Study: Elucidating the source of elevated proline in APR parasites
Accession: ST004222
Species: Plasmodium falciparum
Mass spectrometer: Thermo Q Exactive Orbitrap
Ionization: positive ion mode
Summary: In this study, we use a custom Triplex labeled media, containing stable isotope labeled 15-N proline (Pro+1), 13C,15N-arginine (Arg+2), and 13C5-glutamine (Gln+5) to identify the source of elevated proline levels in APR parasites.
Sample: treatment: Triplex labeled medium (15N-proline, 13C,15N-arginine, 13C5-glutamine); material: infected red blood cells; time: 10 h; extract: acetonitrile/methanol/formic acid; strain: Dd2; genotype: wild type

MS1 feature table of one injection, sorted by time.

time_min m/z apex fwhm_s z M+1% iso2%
2.86 630.178 5.7e5 21 - - -
2.87 616.125 4.8e5 5 - - -
2.87 682.128 4.3e5 17 - - -
2.87 616.575 3.8e5 6 - - -
2.87 583.257 3.7e5 14 - - -
2.87 675.139 3.6e5 10 - - -
2.87 704.144 2.7e5 11 - - -
2.87 74.125 2.7e5 12 - - -
2.88 615.774 2.8e5 2 - - -
2.88 705.139 3.0e5 10 - - -
2.88 664.138 1.9e5 14 - - -
2.88 687.121 1.7e5 8 - - -
2.89 703.140 6.0e5 16 - - -
2.89 702.109 2.0e5 10 - - -
2.90 688.114 2.7e5 10 - - -
2.90 77.038 2.6e5 5 - - -
2.91 686.116 4.1e5 11 - - -
2.91 648.146 2.0e5 9 - - -
2.91 701.103 2.0e5 11 - - -
2.92 650.138 1.3e6 10 - - -
2.92 676.134 2.8e5 12 1 43 -
2.92 629.169 2.0e5 9 - - -
2.92 690.134 1.8e5 10 - - -
2.93 118.066 7.9e5 1 - - -
2.94 127.050 1.2e6 3 - - -
2.94 665.145 3.4e5 15 - - -
2.94 420.192 1.8e5 11 - - -
2.95 77.038 2.4e5 3 - - -
2.96 616.581 1.8e5 2 - - -
2.97 223.989 2.4e5 82 - - -
2.98 195.138 1.8e5 27 - - -
2.98 130.050 2.9e5 11 - - -
2.99 121.048 2.4e5 10 - - -
2.99 89.507 1.8e5 25 - - -
3.01 268.101 2.8e5 12 - - -
3.03 143.959 2.9e5 20 - - -
3.05 221.122 1.9e5 12 - - -
3.07 168.066 1.8e5 18 - - -
3.08 77.038 2.4e5 9 - - -
3.16 77.038 2.2e5 8 - - -
3.19 213.168 2.0e5 25 - - -
3.22 462.351 6.4e5 2 - - -
3.23 212.165 1.3e6 26 - - -
3.24 88.076 3.4e5 124 - - -
3.25 152.071 3.0e5 25 1 7 -
3.26 146.981 1.0e6 1 - - -
3.26 415.212 4.1e5 1 - - -
3.26 480.361 2.0e5 2 - - -
3.26 121.966 2.0e5 2 - - -
3.27 653.145 4.9e5 2 - - -
3.28 348.128 2.8e5 23 - - -
3.28 676.160 1.8e5 14 - - -
3.29 399.251 2.8e5 78 - - -
3.29 77.038 2.4e5 2 - - -
3.37 77.038 2.2e5 1 - - -
3.37 144.066 2.9e5 15 - - -
3.38 114.092 3.9e5 23 - - -
3.39 729.141 1.7e5 13 1 73 -
3.40 679.181 9.3e5 13 - - -
3.40 143.959 3.4e5 52 - - -
3.40 714.155 3.0e5 13 - - -
3.40 694.173 2.1e5 13 - - -
3.40 208.064 2.0e5 15 - - -
3.41 462.351 2.3e5 1 1 30 -
3.41 731.182 6.4e5 15 1 42 39
3.42 77.038 2.3e5 4 - - -
3.45 108.518 1.8e5 42 - - -
3.46 98.060 1.8e5 76 - - -
3.47 357.060 2.1e5 16 1 21 -
3.47 138.055 4.8e5 30 - - -
3.47 238.108 2.0e5 18 - - -
3.49 356.067 9.3e5 19 1 14 -
3.54 77.038 2.4e5 2 - - -
3.56 228.196 5.8e5 73 1 17 -
3.56 653.143 2.5e5 1 - - -
3.57 123.092 3.7e5 54 - - -
3.58 161.970 2.2e5 60 - - -
3.58 141.984 5.9e5 69 - - -
3.58 205.928 4.4e5 56 - - -
3.58 244.958 2.8e5 53 - - -
3.59 140.996 4.1e5 69 - - -
3.59 184.986 1.3e6 69 - - -
3.59 186.981 5.4e5 69 - - -
3.61 77.038 2.3e5 2 - - -
3.61 142.992 1.7e5 65 - - -
3.62 226.181 5.4e5 72 - - -
3.63 125.091 5.9e5 57 - - -
3.63 77.038 2.3e5 1 - - -
3.64 123.092 3.1e5 1 - - -
3.66 700.175 4.0e5 11 1 44 40
3.66 716.170 1.8e5 10 1 54 37
3.67 717.202 8.9e5 11 1 45 39
3.67 170.081 5.6e5 16 - - -
3.67 680.193 3.6e5 11 1 43 -
3.67 662.204 2.9e5 11 1 42 -
3.67 671.158 2.9e5 13 1 39 -
3.67 77.038 2.5e5 3 - - -
3.67 715.162 2.3e5 12 - - -
3.67 73.798 1.8e5 10 - - -
3.67 699.167 2.1e5 13 - - -
3.71 123.092 3.3e5 30 1 15 -
3.72 185.129 2.4e5 15 - - -
3.72 221.942 2.6e5 55 - - -
3.73 656.131 4.8e5 14 - - -
3.75 654.133 1.3e6 15 - - -
3.75 634.152 2.8e5 12 - - -
3.75 77.038 2.6e5 2 - - -
3.77 77.038 2.8e5 2 - - -
3.77 111.020 1.2e6 70 - - -
3.77 112.018 4.6e5 61 - - -
3.77 99.512 2.6e5 23 - - -
3.79 655.137 5.4e5 14 - - -
3.79 657.134 1.9e5 13 - - -
3.81 151.097 6.1e5 20 - - -
3.81 223.939 1.8e5 47 - - -
3.81 347.124 2.9e5 22 - - -
3.83 77.038 2.8e5 3 - - -
3.84 89.060 2.1e5 22 - - -
3.84 651.147 7.3e5 1 1 56 30
3.84 174.957 4.2e5 32 - - -
3.84 144.938 3.8e5 36 - - -
3.85 462.351 2.3e5 1 - - -
3.85 203.931 6.7e5 55 - - -
3.85 176.953 1.8e5 31 - - -
3.89 139.051 8.1e5 13 1 9 -
3.92 89.507 1.8e5 14 - - -
3.93 77.038 3.2e5 7 - - -
3.95 103.956 2.0e5 1 - - -
3.95 246.955 1.9e5 57 - - -
3.96 651.146 5.7e5 2 - - -
3.96 77.038 2.9e5 1 - - -
3.99 231.971 1.9e5 28 - - -
4.01 77.038 3.8e5 4 - - -
4.01 648.166 2.1e5 10 1 48 -
4.02 185.965 3.1e5 28 - - -
4.02 213.960 2.5e5 27 - - -
4.02 652.189 2.0e5 7 1 19 -
4.02 214.180 7.4e5 16 - - -
4.02 651.147 7.3e5 1 1 65 26
4.02 614.182 2.3e5 1 1 39 -
4.02 339.290 2.2e5 1 - - -
4.02 670.184 2.0e5 1 - - -
4.02 110.522 1.8e5 1 - - -
4.04 703.187 3.6e5 6 1 46 40
4.06 130.159 1.1e6 6 - - -
4.06 450.049 1.9e5 36 - - -
4.08 111.020 5.3e5 7 - - -
4.08 89.507 3.3e5 6 - - -
4.10 336.054 5.8e5 62 - - -
4.11 89.507 3.0e5 2 - - -
4.11 214.100 1.8e5 6 - - -
4.11 113.964 4.5e5 29 - - -
4.11 110.522 2.0e5 4 - - -
4.12 109.023 1.8e5 11 - - -
4.13 214.100 1.8e5 6 - - -
4.13 342.045 3.5e5 60 - - -
4.13 110.522 2.1e5 5 - - -
4.14 287.044 2.2e5 52 - - -
4.14 214.122 1.7e5 3 - - -
4.14 214.010 2.0e5 3 1 10 -
4.14 214.079 2.0e5 11 - - -
4.15 214.171 2.3e5 1 - - -
4.15 177.044 4.2e5 62 - - -
4.17 214.101 2.1e5 3 - - -
4.18 314.092 3.9e5 11 - - -
4.18 338.051 9.9e5 62 - - -
4.18 298.097 6.4e5 12 - - -
4.18 448.052 4.5e5 65 - - -
4.18 442.060 2.4e5 61 - - -
4.18 195.123 6.0e5 18 - - -
4.18 414.301 3.1e5 12 1 34 -
4.18 550.630 2.8e5 13 1 49 -
4.19 391.054 2.7e5 60 - - -
4.19 446.055 7.0e5 61 - - -
4.19 179.041 4.5e5 59 - - -
4.20 283.050 2.0e5 56 - - -
4.21 340.048 7.8e5 61 - - -
4.21 444.057 5.9e5 62 - - -
4.21 393.051 2.6e5 59 - - -
4.21 214.056 2.2e5 6 - - -
4.21 432.312 1.9e5 12 - - -
4.21 711.071 1.7e5 29 - - -
4.22 214.009 2.5e5 1 - - -
4.22 215.089 1.8e5 7 - - -
4.24 655.317 1.8e5 4 1 38 -
4.26 110.522 2.0e5 5 - - -
4.26 285.047 3.1e5 60 - - -
4.26 89.507 2.6e5 3 - - -
4.27 77.038 7.3e5 15 - - -
4.29 214.124 2.4e5 7 - - -
4.30 713.068 1.9e5 40 - - -
4.31 99.081 2.9e5 30 - - -
4.31 285.083 4.6e5 14 - - -
4.31 150.068 3.2e5 87 - - -
4.31 214.101 2.4e5 9 - - -
4.31 215.089 1.9e5 7 - - -
4.32 89.507 2.5e5 2 - - -
4.32 499.058 3.4e5 61 - - -
4.32 304.300 2.9e5 14 1 24 -
4.32 214.007 2.8e5 1 - - -
